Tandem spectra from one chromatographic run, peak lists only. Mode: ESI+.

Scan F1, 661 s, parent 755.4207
{"data": [[158.964, 2], [449.149, 1], [455.327, 1], [489.181, 2], [490.174, 1], [523.222, 1], [655.324, 1], [681.467, 1], [694.352, 2], [695.350, 8], [696.351, 5], [709.378, 4], [710.384, 43], [710.477, 2], [711.132, 2], [711.381, 100], [711.610, 1], [712.382, 67], [713.388, 22], [714.390, 4], [751.410, 1], [752.406, 2]]}

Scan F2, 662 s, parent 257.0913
{"data": [[120.985, 39], [121.101, 44], [187.056, 70], [188.217, 63], [189.087, 39], [197.139, 43], [202.847, 42], [208.211, 44], [239.152, 100], [240.272, 59]]}

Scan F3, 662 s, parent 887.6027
{"data": [[203.065, 7], [226.953, 13], [243.936, 8], [265.965, 12], [362.928, 11], [414.775, 9], [430.914, 20], [438.500, 11], [439.496, 7], [455.312, 100], [456.311, 28], [457.321, 17], [471.280, 8], [490.844, 7], [494.565, 10], [498.875, 8], [557.113, 8], [567.868, 9], [578.831, 8], [583.867, 7], [750.118, 9], [883.585, 11]]}

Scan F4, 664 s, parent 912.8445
{"data": [[158.963, 8], [200.957, 7], [218.925, 7], [226.950, 34], [304.984, 8], [326.812, 8], [336.927, 9], [371.178, 9], [434.900, 11], [439.018, 9], [447.309, 8], [455.319, 8], [480.550, 8], [481.263, 8], [494.566, 100], [495.567, 53], [496.571, 19], [498.901, 13], [625.926, 9], [657.825, 9], [809.929, 8], [909.593, 9]]}

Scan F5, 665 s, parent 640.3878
{"data": [[101.857, 40], [129.989, 41], [158.967, 38], [205.167, 43], [226.951, 72], [242.924, 39], [267.975, 40], [282.325, 38], [283.266, 62], [294.188, 45], [296.332, 45], [300.982, 39], [362.919, 59], [430.911, 43], [469.223, 38], [553.316, 49], [567.331, 39], [569.318, 100], [570.316, 38], [611.441, 46], [636.596, 40], [638.397, 41]]}

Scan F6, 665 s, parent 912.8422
{"data": [[133.081, 7], [158.965, 11], [216.915, 7], [226.952, 10], [265.963, 10], [341.965, 7], [362.919, 9], [386.916, 7], [389.853, 7], [431.925, 10], [480.553, 12], [481.258, 7], [481.560, 8], [494.566, 100], [495.569, 43], [496.570, 12], [510.829, 7], [537.920, 8], [629.610, 8], [641.158, 7], [642.828, 7], [910.667, 9]]}

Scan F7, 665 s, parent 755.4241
{"data": [[226.952, 3], [271.097, 1], [335.058, 1], [362.931, 1], [388.213, 1], [523.219, 1], [655.318, 2], [656.320, 2], [694.352, 1], [695.350, 9], [696.347, 4], [696.423, 1], [697.356, 2], [709.377, 2], [710.384, 34], [711.381, 100], [712.384, 43], [713.384, 13], [714.388, 4], [737.370, 1], [751.409, 1], [752.407, 1]]}

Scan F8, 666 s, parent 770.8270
{"data": [[158.964, 13], [226.951, 100], [226.980, 8], [242.926, 8], [265.961, 14], [362.925, 20], [401.949, 8], [430.840, 8], [430.919, 13], [431.916, 9], [498.895, 31], [566.882, 24], [568.920, 8], [586.232, 7], [593.710, 7], [607.008, 8], [634.877, 15], [636.869, 13], [659.533, 8], [702.862, 20], [703.872, 12], [767.724, 7]]}

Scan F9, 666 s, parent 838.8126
{"data": [[121.059, 11], [131.002, 12], [158.962, 18], [226.952, 100], [227.201, 17], [265.958, 17], [344.925, 10], [362.926, 38], [430.912, 18], [431.914, 15], [456.330, 11], [496.583, 11], [498.901, 18], [566.892, 21], [634.878, 21], [695.376, 14], [702.862, 12], [770.837, 11], [771.505, 16], [772.493, 14], [836.274, 12], [836.470, 11]]}

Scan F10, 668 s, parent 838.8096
{"data": [[121.066, 11], [129.988, 17], [158.965, 33], [226.952, 100], [227.195, 9], [228.202, 10], [228.955, 9], [265.968, 10], [289.184, 11], [330.317, 9], [360.872, 8], [362.928, 18], [430.915, 24], [437.176, 8], [523.882, 9], [525.930, 9], [566.885, 34], [634.878, 16], [692.672, 12], [697.021, 9], [702.864, 27], [770.844, 12]]}

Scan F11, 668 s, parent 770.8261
{"data": [[122.093, 9], [129.986, 11], [149.119, 11], [158.963, 16], [226.953, 100], [227.951, 9], [257.095, 10], [265.968, 19], [294.856, 8], [294.884, 11], [362.929, 15], [364.839, 9], [385.851, 9], [399.862, 9], [417.011, 13], [430.910, 28], [463.459, 9], [469.951, 9], [498.903, 47], [537.231, 11], [566.893, 11], [702.866, 15]]}

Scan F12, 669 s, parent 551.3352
{"data": [[276.954, 23], [278.283, 21], [287.154, 27], [293.225, 23], [298.917, 28], [303.116, 25], [365.246, 24], [425.212, 36], [464.531, 27], [465.522, 21], [481.268, 34], [497.279, 100], [498.274, 31], [503.247, 33], [508.552, 47], [519.832, 25], [536.379, 27], [548.323, 24], [548.539, 30], [548.584, 34], [549.166, 24], [549.344, 40]]}

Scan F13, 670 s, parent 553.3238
{"data": [[136.115, 5], [226.955, 4], [254.285, 4], [265.971, 4], [282.310, 5], [413.280, 4], [441.217, 14], [464.517, 4], [477.299, 6], [497.277, 100], [498.282, 27], [499.282, 5], [500.287, 6], [508.542, 19], [509.546, 7], [535.576, 4], [550.590, 5], [551.225, 6], [551.268, 8], [551.353, 63], [551.579, 6], [551.630, 7]]}

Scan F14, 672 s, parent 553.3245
{"data": [[184.900, 3], [254.292, 4], [284.814, 3], [298.318, 3], [385.154, 6], [385.284, 3], [425.207, 8], [441.218, 9], [442.223, 12], [464.509, 4], [485.348, 3], [497.280, 100], [498.282, 40], [498.383, 3], [499.282, 10], [508.544, 6], [508.985, 4], [540.317, 3], [550.625, 8], [551.353, 52], [551.453, 3], [551.611, 5]]}

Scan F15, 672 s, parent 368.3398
{"data": [[129.981, 5], [134.033, 6], [184.894, 5], [197.973, 6], [233.020, 5], [252.850, 8], [252.877, 5], [280.300, 4], [282.315, 100], [283.321, 8], [300.957, 5], [301.199, 5], [302.987, 7], [308.331, 11], [309.332, 9], [324.000, 6], [324.321, 9], [326.342, 58], [327.345, 10], [352.367, 7], [366.145, 9]]}

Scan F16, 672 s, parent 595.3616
{"data": [[98.969, 7], [158.972, 6], [184.890, 8], [225.042, 6], [226.950, 21], [253.065, 6], [282.311, 7], [325.072, 8], [362.932, 17], [370.043, 6], [394.223, 6], [430.904, 8], [456.327, 6], [456.836, 7], [497.278, 100], [498.278, 28], [505.892, 6], [525.282, 13], [547.265, 8], [553.345, 18], [554.340, 6], [557.522, 6]]}

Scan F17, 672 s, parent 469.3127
{"data": [[92.000, 32], [129.996, 29], [155.027, 26], [197.973, 28], [226.950, 55], [252.875, 28], [259.119, 28], [265.963, 54], [275.108, 41], [279.236, 34], [303.060, 35], [303.101, 33], [403.168, 28], [404.147, 27], [414.783, 31], [466.243, 31], [466.534, 100], [466.807, 34], [467.099, 36], [467.249, 39], [467.435, 32], [467.549, 43]]}

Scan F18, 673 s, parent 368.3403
{"data": [[117.090, 4], [158.966, 10], [164.921, 3], [226.951, 6], [228.966, 4], [249.108, 4], [253.879, 6], [268.298, 3], [275.237, 3], [282.317, 100], [283.320, 30], [284.325, 3], [301.213, 4], [308.334, 23], [309.335, 8], [312.331, 9], [325.331, 4], [326.344, 55], [327.346, 15], [358.120, 3], [363.165, 6], [365.168, 4]]}

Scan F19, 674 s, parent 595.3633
{"data": [[130.029, 28], [185.898, 31], [214.114, 30], [215.099, 29], [226.952, 69], [252.884, 29], [257.284, 36], [268.298, 30], [284.284, 27], [285.298, 28], [328.202, 30], [340.178, 33], [362.928, 30], [388.865, 28], [401.947, 28], [409.205, 27], [430.932, 28], [497.279, 53], [498.279, 36], [525.287, 100], [547.291, 31], [593.375, 29]]}

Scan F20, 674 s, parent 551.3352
{"data": [[186.096, 35], [199.102, 31], [276.768, 30], [296.342, 27], [301.203, 32], [311.225, 28], [349.238, 29], [350.962, 26], [441.205, 28], [466.313, 26], [481.265, 100], [492.583, 31], [497.275, 58], [498.291, 35], [506.331, 31], [508.562, 55], [509.550, 37], [529.016, 39], [548.371, 35], [548.581, 58], [549.348, 41], [549.384, 48]]}

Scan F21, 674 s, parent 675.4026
{"data": [[108.079, 24], [128.951, 22], [129.986, 34], [134.999, 24], [137.132, 31], [158.962, 22], [161.094, 25], [197.977, 42], [226.952, 100], [233.090, 22], [242.918, 22], [265.959, 34], [266.977, 22], [349.175, 24], [401.933, 34], [402.941, 27], [456.966, 24], [539.310, 22], [603.394, 24], [640.448, 29], [671.402, 23], [672.408, 38]]}

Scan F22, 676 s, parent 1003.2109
{"data": [[138.948, 25], [216.921, 24], [224.064, 23], [226.951, 100], [294.947, 32], [355.071, 36], [359.049, 26], [362.927, 51], [372.101, 26], [392.888, 24], [401.946, 31], [430.914, 61], [431.084, 32], [445.126, 29], [455.312, 25], [463.875, 25], [498.892, 25], [599.311, 24], [702.872, 33], [756.707, 24], [838.831, 32], [985.198, 25]]}

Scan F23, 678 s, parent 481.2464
{"data": [[90.981, 16], [141.162, 15], [156.076, 14], [158.963, 12], [174.990, 11], [205.117, 15], [226.955, 15], [249.078, 14], [256.260, 12], [270.311, 19], [271.150, 15], [331.195, 12], [341.094, 11], [436.483, 13], [440.826, 15], [441.293, 100], [442.295, 14], [443.916, 16], [477.012, 18], [478.216, 13], [478.730, 13], [479.242, 25]]}

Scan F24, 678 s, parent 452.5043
{"data": [[127.162, 80], [214.249, 69], [242.290, 68], [247.100, 68], [301.211, 62], [315.151, 58], [335.148, 63], [347.167, 100], [389.183, 59], [413.267, 63], [416.323, 55], [431.276, 66], [449.194, 65], [449.240, 54], [450.448, 45]]}

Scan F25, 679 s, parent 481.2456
{"data": [[113.133, 21], [121.064, 24], [158.966, 18], [259.106, 20], [265.971, 24], [268.297, 23], [275.173, 23], [284.290, 18], [293.170, 29], [379.105, 22], [385.369, 22], [426.385, 19], [433.296, 19], [441.297, 100], [442.291, 40], [443.296, 27], [457.074, 27], [465.958, 17], [478.473, 23], [479.258, 39], [479.432, 19], [479.485, 18]]}

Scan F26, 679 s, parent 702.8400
{"data": [[158.963, 36], [209.047, 10], [226.950, 100], [258.270, 11], [265.964, 10], [289.102, 11], [291.886, 10], [294.890, 12], [305.086, 9], [338.168, 10], [345.165, 18], [362.926, 43], [401.949, 11], [402.220, 9], [419.326, 9], [430.913, 68], [431.916, 22], [498.899, 22], [566.885, 13], [569.312, 13], [676.828, 12], [699.533, 14]]}

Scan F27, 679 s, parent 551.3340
{"data": [[130.158, 31], [139.077, 30], [242.917, 30], [243.935, 34], [252.748, 38], [268.303, 36], [282.273, 32], [285.072, 36], [291.132, 34], [307.273, 31], [315.116, 35], [345.901, 30], [425.204, 50], [459.366, 35], [464.517, 75], [481.258, 100], [491.248, 33], [495.208, 32], [519.336, 33], [543.865, 36], [548.351, 31], [548.556, 33]]}

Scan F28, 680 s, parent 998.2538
{"data": [[158.962, 24], [224.063, 18], [226.949, 42], [281.049, 60], [286.020, 18], [299.062, 39], [320.867, 27], [342.014, 28], [355.069, 99], [356.067, 45], [359.028, 24], [371.098, 100], [372.106, 43], [373.101, 24], [405.123, 18], [439.508, 18], [445.117, 35], [520.130, 21], [877.836, 20], [892.818, 19], [915.365, 21], [998.261, 21]]}

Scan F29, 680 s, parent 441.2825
{"data": [[117.053, 3], [129.988, 3], [184.202, 4], [202.985, 3], [226.957, 4], [240.266, 4], [265.961, 6], [268.848, 5], [270.970, 3], [306.896, 4], [315.146, 3], [316.180, 4], [317.083, 4], [337.144, 3], [346.788, 4], [371.155, 3], [371.264, 4], [418.157, 4], [438.237, 17], [438.501, 100], [439.235, 5], [439.505, 53]]}

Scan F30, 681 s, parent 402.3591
{"data": [[105.069, 18], [117.059, 19], [129.987, 22], [130.961, 15], [132.080, 55], [133.081, 16], [135.044, 16], [150.092, 100], [151.094, 38], [158.966, 20], [197.985, 21], [213.115, 21], [265.965, 56], [266.241, 22], [272.256, 22], [332.222, 21], [332.828, 16], [368.696, 23], [395.222, 22], [399.232, 23], [400.120, 17], [400.211, 16]]}

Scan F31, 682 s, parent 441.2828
{"data": [[152.979, 8], [158.964, 7], [175.033, 8], [214.258, 9], [217.099, 7], [226.950, 8], [231.091, 8], [260.325, 8], [271.114, 8], [275.099, 9], [295.180, 7], [304.983, 8], [315.144, 7], [329.081, 11], [340.239, 9], [360.178, 9], [406.671, 9], [438.244, 18], [438.502, 97], [439.153, 10], [439.331, 10], [439.505, 100]]}

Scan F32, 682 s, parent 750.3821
{"data": [[158.963, 4], [220.931, 3], [226.953, 5], [362.933, 3], [438.236, 3], [441.304, 3], [654.427, 3], [683.437, 5], [683.701, 3], [693.346, 5], [695.354, 3], [709.378, 100], [710.384, 48], [711.378, 48], [712.377, 26], [712.500, 3], [712.654, 3], [713.382, 6], [745.088, 3], [746.848, 10], [747.850, 9], [748.851, 7]]}

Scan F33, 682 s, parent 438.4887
{"data": [[138.063, 81], [139.068, 67], [139.094, 98], [226.944, 62], [231.085, 62], [242.286, 100], [273.058, 71], [300.974, 81], [328.117, 84], [357.174, 90], [391.024, 84], [436.463, 74]]}

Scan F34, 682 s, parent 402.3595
{"data": [[112.117, 37], [129.986, 29], [132.076, 29], [133.082, 42], [150.093, 100], [184.895, 30], [189.053, 34], [189.118, 33], [200.952, 27], [200.986, 28], [226.959, 32], [236.113, 29], [265.947, 39], [265.970, 37], [267.972, 32], [268.966, 29], [332.153, 31], [333.115, 34], [333.213, 32], [345.136, 31], [399.322, 37], [400.279, 31]]}

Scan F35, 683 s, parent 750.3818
{"data": [[130.991, 4], [158.968, 4], [226.955, 6], [269.996, 4], [270.980, 4], [306.887, 4], [325.058, 4], [471.165, 4], [648.522, 5], [654.313, 5], [667.431, 4], [683.443, 5], [693.344, 5], [695.355, 5], [709.382, 100], [710.382, 43], [711.376, 69], [712.382, 13], [746.850, 22], [747.854, 19], [748.480, 4], [748.849, 6]]}

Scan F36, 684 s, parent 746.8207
{"data": [[134.998, 7], [136.113, 6], [158.967, 13], [173.149, 6], [188.991, 7], [226.951, 20], [242.921, 6], [305.167, 7], [308.892, 8], [320.867, 6], [362.925, 9], [394.457, 6], [403.940, 6], [409.161, 7], [431.920, 7], [514.289, 6], [566.908, 6], [622.708, 7], [683.432, 7], [709.381, 100], [710.382, 37], [711.381, 16]]}

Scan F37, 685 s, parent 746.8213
{"data": [[197.973, 7], [200.951, 10], [226.952, 25], [270.984, 5], [289.124, 5], [336.925, 7], [353.054, 5], [430.913, 9], [447.911, 6], [472.905, 10], [474.959, 5], [494.591, 8], [521.386, 6], [532.496, 5], [543.955, 8], [613.348, 5], [668.670, 5], [693.348, 9], [709.382, 100], [710.392, 31], [711.381, 19], [744.830, 7]]}

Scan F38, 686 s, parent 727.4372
{"data": [[191.100, 44], [199.971, 39], [200.101, 40], [200.952, 63], [209.038, 42], [216.924, 36], [226.951, 100], [269.864, 40], [320.868, 38], [345.957, 38], [430.916, 40], [456.838, 43], [524.826, 40], [561.340, 40], [566.898, 49], [590.950, 43], [592.809, 40], [638.876, 37], [657.364, 48], [660.823, 41], [685.433, 94], [685.488, 39]]}

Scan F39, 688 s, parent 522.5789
{"data": [[182.968, 28], [184.888, 100], [223.070, 25], [240.269, 33], [252.891, 34], [254.282, 26], [267.148, 30], [270.280, 29], [282.321, 27], [320.868, 65], [364.167, 27], [387.228, 25], [388.849, 70], [464.325, 32], [480.512, 95], [481.517, 32], [503.298, 26], [519.379, 25], [519.791, 27], [520.310, 32], [520.359, 30], [520.561, 39]]}

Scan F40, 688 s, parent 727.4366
{"data": [[135.005, 48], [158.964, 46], [184.882, 50], [226.952, 46], [239.089, 45], [291.232, 45], [313.201, 53], [315.117, 47], [320.916, 59], [456.840, 47], [460.862, 47], [537.891, 48], [567.420, 61], [608.882, 46], [657.354, 47], [661.402, 47], [685.430, 88], [686.430, 73], [687.441, 100], [708.417, 46], [725.378, 76], [725.427, 83]]}

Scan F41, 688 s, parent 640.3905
{"data": [[158.961, 51], [165.018, 50], [167.177, 50], [184.103, 60], [221.968, 49], [237.075, 52], [252.875, 60], [265.963, 81], [291.228, 58], [311.292, 98], [362.927, 67], [367.063, 51], [430.922, 56], [507.940, 66], [533.368, 51], [547.395, 61], [553.296, 59], [569.319, 100], [570.330, 49], [637.621, 52], [638.209, 68], [638.401, 53]]}

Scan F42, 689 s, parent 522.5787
{"data": [[108.077, 10], [140.084, 11], [178.120, 11], [184.889, 12], [228.227, 11], [252.878, 11], [253.065, 11], [254.287, 10], [271.315, 15], [284.307, 11], [320.866, 21], [332.296, 11], [385.176, 10], [436.523, 13], [448.290, 11], [455.306, 27], [480.510, 100], [481.516, 25], [489.307, 14], [519.352, 11], [519.575, 12], [520.575, 12]]}

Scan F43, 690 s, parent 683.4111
{"data": [[221.081, 51], [225.042, 89], [226.952, 70], [239.094, 100], [281.052, 55], [281.060, 87], [295.105, 54], [299.063, 50], [341.016, 56], [342.030, 64], [355.073, 60], [356.072, 47], [359.030, 48], [360.034, 66], [362.917, 57], [390.879, 48], [429.084, 92], [431.083, 61], [614.349, 57], [680.635, 51], [681.406, 63], [681.676, 55]]}

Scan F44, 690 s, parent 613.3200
{"data": [[136.111, 100], [200.961, 63], [226.949, 86], [266.992, 57], [268.301, 52], [283.308, 60], [287.039, 64], [299.071, 65], [300.050, 64], [320.873, 56], [344.989, 61], [355.073, 83], [356.076, 65], [362.919, 57], [409.132, 55], [444.270, 59], [449.432, 67], [481.257, 57], [547.433, 66], [609.669, 87], [610.184, 65], [610.652, 85]]}

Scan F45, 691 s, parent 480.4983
{"data": [[102.092, 26], [130.159, 18], [149.134, 17], [189.013, 17], [209.206, 17], [228.234, 80], [242.924, 19], [254.140, 21], [256.265, 81], [258.323, 20], [264.889, 18], [284.301, 17], [298.305, 26], [309.357, 19], [337.164, 17], [387.978, 18], [395.129, 17], [441.300, 100], [442.303, 27], [443.298, 21], [477.102, 19], [477.303, 29]]}

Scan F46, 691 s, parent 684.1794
{"data": [[148.068, 24], [149.045, 35], [207.034, 35], [221.083, 49], [222.085, 22], [225.044, 40], [226.041, 19], [239.097, 41], [266.996, 18], [281.052, 29], [283.047, 24], [299.060, 33], [300.066, 19], [341.021, 46], [342.017, 35], [343.021, 28], [355.067, 87], [356.072, 21], [359.032, 60], [360.026, 16], [429.088, 100], [431.092, 20]]}

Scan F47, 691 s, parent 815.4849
{"data": [[183.063, 41], [197.973, 72], [200.958, 47], [226.952, 100], [265.959, 75], [294.931, 37], [305.167, 41], [333.934, 40], [362.919, 40], [363.226, 44], [405.839, 39], [413.897, 53], [452.011, 47], [473.938, 46], [498.930, 46], [535.267, 38], [542.898, 42], [544.945, 38], [565.532, 43], [589.869, 42], [608.870, 41], [811.997, 38]]}

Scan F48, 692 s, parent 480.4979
{"data": [[141.130, 13], [169.193, 15], [218.922, 12], [226.948, 13], [228.234, 39], [256.266, 100], [257.271, 18], [259.126, 12], [270.143, 12], [283.168, 15], [307.889, 12], [340.355, 12], [411.257, 13], [421.352, 13], [441.303, 97], [441.436, 15], [442.308, 29], [456.418, 12], [458.733, 13], [473.990, 15], [477.260, 18], [478.274, 14]]}

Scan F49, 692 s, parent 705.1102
{"data": [[119.082, 11], [158.932, 11], [158.964, 51], [226.952, 88], [265.964, 34], [362.927, 65], [383.148, 15], [401.938, 17], [430.917, 100], [431.925, 18], [432.917, 11], [437.776, 11], [441.285, 12], [495.267, 14], [498.904, 34], [499.890, 11], [509.184, 12], [566.892, 20], [568.959, 12], [572.914, 11], [611.299, 11], [634.875, 14]]}

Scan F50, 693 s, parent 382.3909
{"data": [[84.953, 64], [107.967, 75], [152.893, 66], [158.157, 61], [165.013, 61], [189.076, 68], [243.943, 71], [245.119, 63], [249.933, 100], [283.111, 83], [295.110, 73], [338.273, 75], [380.211, 58], [380.391, 80]]}

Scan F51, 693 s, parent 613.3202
{"data": [[158.966, 65], [203.066, 52], [222.091, 58], [223.079, 51], [226.954, 57], [242.152, 51], [243.946, 58], [283.319, 73], [304.018, 55], [320.863, 55], [343.177, 60], [355.070, 100], [389.870, 53], [426.104, 52], [437.198, 49], [441.298, 55], [500.994, 49], [522.605, 55], [573.859, 59], [592.690, 50], [603.388, 50], [611.414, 77]]}

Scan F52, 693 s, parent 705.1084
{"data": [[158.967, 10], [158.996, 5], [226.951, 46], [265.958, 15], [336.929, 6], [362.926, 37], [401.930, 6], [404.910, 6], [419.314, 7], [430.915, 100], [431.917, 6], [441.311, 6], [498.900, 23], [566.886, 31], [567.896, 6], [634.865, 7], [638.629, 7], [639.408, 9], [701.396, 6], [702.547, 6], [702.861, 6], [703.387, 6]]}

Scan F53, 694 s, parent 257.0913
{"data": [[107.961, 46], [189.012, 49], [239.152, 97], [255.117, 76], [255.188, 100]]}

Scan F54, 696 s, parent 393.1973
{"data": [[158.964, 77], [226.955, 100], [239.071, 46], [255.080, 34], [325.065, 37], [327.160, 32], [334.658, 39], [362.718, 39], [375.129, 33], [390.113, 34], [390.266, 61], [391.135, 31], [391.186, 54]]}

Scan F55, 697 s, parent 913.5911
{"data": [[132.987, 8], [176.060, 8], [226.952, 36], [265.958, 8], [320.859, 12], [368.112, 8], [430.911, 22], [438.500, 10], [441.301, 8], [494.565, 100], [495.568, 30], [496.567, 11], [501.809, 9], [533.254, 26], [534.262, 15], [535.282, 8], [634.309, 23], [635.322, 21], [636.323, 23], [704.561, 9], [762.989, 8], [909.643, 11]]}

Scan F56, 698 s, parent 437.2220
{"data": [[108.083, 38], [128.956, 45], [135.005, 47], [160.978, 55], [178.899, 43], [184.891, 47], [227.208, 45], [234.910, 42], [237.213, 65], [242.297, 38], [252.884, 48], [288.142, 44], [301.029, 37], [366.125, 40], [371.821, 43], [372.247, 47], [375.295, 48], [388.859, 52], [402.249, 56], [434.421, 42], [435.189, 38], [435.231, 100]]}

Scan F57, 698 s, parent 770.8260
{"data": [[45.028, 7], [90.974, 8], [135.000, 7], [158.963, 15], [216.930, 8], [226.950, 100], [227.957, 11], [350.347, 8], [362.928, 43], [430.913, 57], [441.769, 8], [493.878, 8], [494.565, 10], [498.905, 32], [499.909, 10], [550.977, 8], [566.890, 25], [595.366, 8], [634.878, 18], [767.515, 13], [767.800, 8], [768.462, 8]]}

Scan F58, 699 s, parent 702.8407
{"data": [[88.111, 8], [158.963, 41], [226.951, 100], [243.935, 7], [272.992, 10], [290.108, 8], [294.940, 9], [361.187, 7], [362.925, 23], [401.945, 10], [430.912, 74], [431.960, 10], [461.143, 7], [469.920, 7], [498.901, 16], [525.929, 8], [566.889, 33], [612.532, 8], [664.013, 7], [698.266, 8], [699.646, 15], [699.992, 8]]}

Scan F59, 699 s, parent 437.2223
{"data": [[109.103, 26], [129.988, 36], [149.022, 27], [184.887, 44], [185.903, 29], [232.980, 28], [260.091, 30], [270.974, 40], [286.307, 26], [301.167, 24], [320.868, 51], [336.392, 33], [338.161, 23], [366.117, 24], [368.990, 35], [434.220, 26], [434.287, 60], [435.200, 23], [435.240, 29], [435.290, 100]]}

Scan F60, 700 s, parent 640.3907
{"data": [[122.093, 77], [226.950, 100], [253.084, 35], [265.964, 37], [283.263, 42], [311.292, 40], [346.139, 35], [366.936, 49], [404.984, 43], [430.920, 34], [441.275, 37], [479.250, 37], [502.861, 34], [507.593, 34], [537.572, 33], [565.208, 35], [569.314, 40], [581.284, 40], [624.485, 42], [637.401, 65], [638.587, 43], [638.677, 62]]}

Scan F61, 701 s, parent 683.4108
{"data": [[122.097, 29], [137.101, 28], [147.061, 30], [148.070, 29], [158.965, 41], [221.084, 42], [226.952, 52], [266.996, 34], [281.054, 46], [299.064, 43], [303.274, 36], [325.987, 28], [341.021, 44], [342.017, 38], [359.028, 37], [361.019, 41], [400.982, 40], [429.091, 100], [430.084, 80], [431.084, 46], [613.332, 57], [681.578, 34]]}

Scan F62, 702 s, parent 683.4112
{"data": [[136.112, 43], [207.030, 48], [207.058, 48], [221.081, 71], [226.952, 63], [239.964, 32], [271.085, 32], [281.054, 42], [311.196, 40], [320.855, 35], [344.976, 32], [356.072, 32], [359.031, 75], [362.924, 51], [429.090, 100], [430.099, 33], [497.342, 40], [613.339, 64], [629.518, 35], [681.398, 48], [681.497, 33], [681.656, 56]]}

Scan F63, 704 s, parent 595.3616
{"data": [[150.125, 33], [158.911, 33], [184.888, 33], [185.876, 34], [226.255, 33], [226.951, 81], [238.929, 39], [252.874, 33], [254.280, 33], [257.140, 35], [269.257, 38], [271.128, 33], [294.938, 80], [312.332, 71], [347.165, 43], [525.286, 100], [526.293, 67], [538.597, 65], [547.269, 39], [563.851, 36], [592.930, 36], [593.380, 46]]}

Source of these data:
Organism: Cyanobacteria
Acquired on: maXis
Preparation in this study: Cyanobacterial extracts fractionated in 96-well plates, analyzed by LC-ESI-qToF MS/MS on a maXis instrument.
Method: LC-ESI-qToF MS/MS, maXis
Study: Cyanobacteria
